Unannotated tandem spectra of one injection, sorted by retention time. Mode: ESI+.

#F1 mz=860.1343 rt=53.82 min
551.502, 144 / 478.329, 192 / 359.028, 139 / 355.069, 102 / 309.278, 142 / 308.265, 104 / 307.263, 452 / 299.062, 269 / 285.009, 117 / 256.235, 91 / 255.232, 644 / 239.095, 108 / 233.175, 132 / 227.200, 146 / 225.043, 262 / 223.064, 211 / 191.143, 98 / 184.074, 978 / 175.133, 386 / 173.132, 113 / 167.056, 116 / 167.034, 131 / 157.122, 211 / 149.023, 1000 / 135.117, 100 / 133.086, 291 / 123.117, 140 / 121.101, 114

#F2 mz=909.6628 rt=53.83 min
551.504, 20 / 478.329, 58 / 359.028, 60 / 355.070, 39 / 313.273, 34 / 307.263, 58 / 300.062, 24 / 299.062, 92 / 285.270, 45 / 285.009, 39 / 284.266, 287 / 283.263, 1000 / 257.238, 34 / 256.235, 268 / 255.232, 975 / 239.095, 23 / 233.175, 23 / 227.200, 38 / 225.043, 72 / 184.073, 243 / 175.133, 67 / 167.056, 28 / 157.122, 29 / 149.024, 28 / 133.086, 67

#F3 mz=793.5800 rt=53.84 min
604.537, 47 / 603.536, 63 / 478.329, 64 / 354.372, 25 / 309.279, 46 / 307.263, 63 / 299.061, 34 / 283.263, 48 / 255.232, 39 / 233.175, 67 / 228.204, 34 / 227.201, 111 / 185.077, 68 / 184.073, 1000 / 176.136, 26 / 175.133, 193 / 157.122, 110 / 149.133, 26 / 149.023, 79 / 135.117, 41 / 133.086, 73 / 125.000, 42 / 123.117, 40 / 121.101, 40 / 118.095, 29 / 117.091, 388 / 115.076, 320 / 113.060, 88

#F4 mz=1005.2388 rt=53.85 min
551.502, 92 / 537.487, 52 / 490.327, 52 / 485.318, 59 / 479.331, 59 / 478.329, 197 / 414.373, 112 / 361.026, 68 / 360.030, 64 / 359.028, 148 / 357.068, 66 / 355.070, 128 / 307.263, 150 / 301.060, 76 / 300.062, 92 / 299.061, 288 / 287.007, 53 / 286.009, 51 / 285.009, 134 / 239.094, 89 / 225.043, 232 / 184.073, 1000 / 175.133, 89 / 173.133, 62 / 173.060, 53 / 167.056, 97 / 157.123, 53 / 149.023, 121

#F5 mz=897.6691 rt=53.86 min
478.330, 175 / 474.322, 160 / 473.318, 458 / 471.302, 132 / 361.027, 164 / 360.028, 124 / 359.028, 214 / 357.068, 120 / 356.071, 130 / 355.069, 175 / 307.263, 254 / 301.059, 182 / 300.063, 159 / 299.062, 402 / 287.006, 123 / 286.010, 97 / 285.010, 223 / 239.095, 114 / 233.175, 195 / 227.200, 127 / 225.043, 293 / 184.074, 1000 / 175.133, 537 / 173.059, 93 / 167.056, 190 / 157.122, 257 / 149.024, 165 / 133.086, 324

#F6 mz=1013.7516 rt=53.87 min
551.502, 65 / 551.331, 78 / 495.267, 293 / 494.235, 63 / 478.329, 183 / 439.203, 71 / 418.995, 67 / 359.028, 164 / 355.070, 106 / 344.976, 63 / 311.294, 100 / 307.263, 89 / 300.063, 65 / 299.062, 284 / 285.010, 119 / 283.262, 88 / 255.232, 105 / 239.094, 110 / 227.201, 69 / 226.044, 57 / 225.043, 226 / 184.074, 1000 / 175.133, 125 / 173.133, 66 / 173.060, 60 / 167.056, 119 / 157.122, 56 / 149.024, 89

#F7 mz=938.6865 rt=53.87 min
551.504, 70 / 479.332, 61 / 478.329, 268 / 473.317, 87 / 418.996, 59 / 360.028, 60 / 359.029, 157 / 355.070, 95 / 310.282, 69 / 309.279, 78 / 307.263, 197 / 300.062, 84 / 299.061, 256 / 285.009, 119 / 283.263, 87 / 256.236, 84 / 255.232, 202 / 239.095, 92 / 227.200, 81 / 225.043, 211 / 184.073, 1000 / 175.133, 103 / 173.132, 66 / 173.060, 59 / 167.056, 119 / 149.024, 125 / 135.117, 60 / 133.086, 204

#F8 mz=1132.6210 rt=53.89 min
487.214, 181 / 478.330, 113 / 453.161, 76 / 418.995, 145 / 370.210, 66 / 360.028, 91 / 359.028, 271 / 356.069, 77 / 355.124, 73 / 355.070, 212 / 344.975, 74 / 340.161, 131 / 334.176, 76 / 316.165, 109 / 300.062, 82 / 299.061, 333 / 285.009, 257 / 276.119, 98 / 259.091, 141 / 258.108, 213 / 243.109, 96 / 241.081, 74 / 239.094, 80 / 225.043, 175 / 212.103, 267 / 195.077, 68 / 184.073, 1000 / 167.056, 120

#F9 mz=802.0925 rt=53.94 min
478.329, 27 / 414.269, 206 / 413.266, 1000 / 359.028, 21 / 357.208, 26 / 307.263, 34 / 302.145, 43 / 301.141, 343 / 299.062, 42 / 233.175, 26 / 227.200, 61 / 225.043, 24 / 223.063, 26 / 189.016, 66 / 184.073, 231 / 175.133, 74 / 171.005, 51 / 168.037, 21 / 167.034, 68 / 157.122, 40 / 151.028, 42 / 150.027, 184 / 149.023, 507 / 133.086, 32 / 117.091, 145 / 115.076, 120 / 113.060, 51

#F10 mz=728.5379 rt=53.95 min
726.666, 36 / 708.635, 35 / 478.329, 23 / 414.270, 51 / 413.266, 39 / 359.028, 35 / 310.282, 28 / 309.279, 155 / 307.263, 26 / 299.061, 24 / 233.175, 71 / 228.204, 21 / 227.200, 180 / 225.043, 35 / 223.064, 51 / 184.073, 1000 / 175.133, 139 / 162.112, 22 / 157.122, 51

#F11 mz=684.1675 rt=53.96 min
682.530, 213 / 679.461, 33 / 461.366, 161 / 460.363, 499 / 443.355, 64 / 442.352, 203 / 360.029, 40 / 359.028, 150 / 356.070, 44 / 355.070, 149 / 310.282, 156 / 309.279, 910 / 299.061, 105 / 290.284, 201 / 285.009, 99 / 255.232, 45 / 239.095, 47 / 236.149, 162 / 233.175, 150 / 228.204, 116 / 227.200, 1000 / 225.043, 63 / 184.073, 114 / 175.133, 348 / 167.056, 47 / 159.138, 36 / 157.122, 142 / 149.023, 204

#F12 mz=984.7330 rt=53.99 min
707.242, 260 / 706.244, 493 / 705.241, 1000 / 689.230, 144 / 688.233, 246 / 687.231, 553 / 655.205, 246 / 646.222, 320 / 645.220, 653 / 628.213, 218 / 627.208, 451 / 611.251, 139 / 599.215, 197 / 584.259, 167 / 583.256, 357 / 478.330, 154 / 359.028, 221 / 355.070, 214 / 307.263, 161 / 299.062, 388 / 285.009, 208 / 283.263, 148 / 255.232, 147 / 225.043, 291 / 184.073, 698 / 175.133, 176 / 167.056, 142 / 149.024, 138

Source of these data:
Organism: Theonella swinhoei
Mass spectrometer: Q Exactive
Strain: yellow chemotype
Title: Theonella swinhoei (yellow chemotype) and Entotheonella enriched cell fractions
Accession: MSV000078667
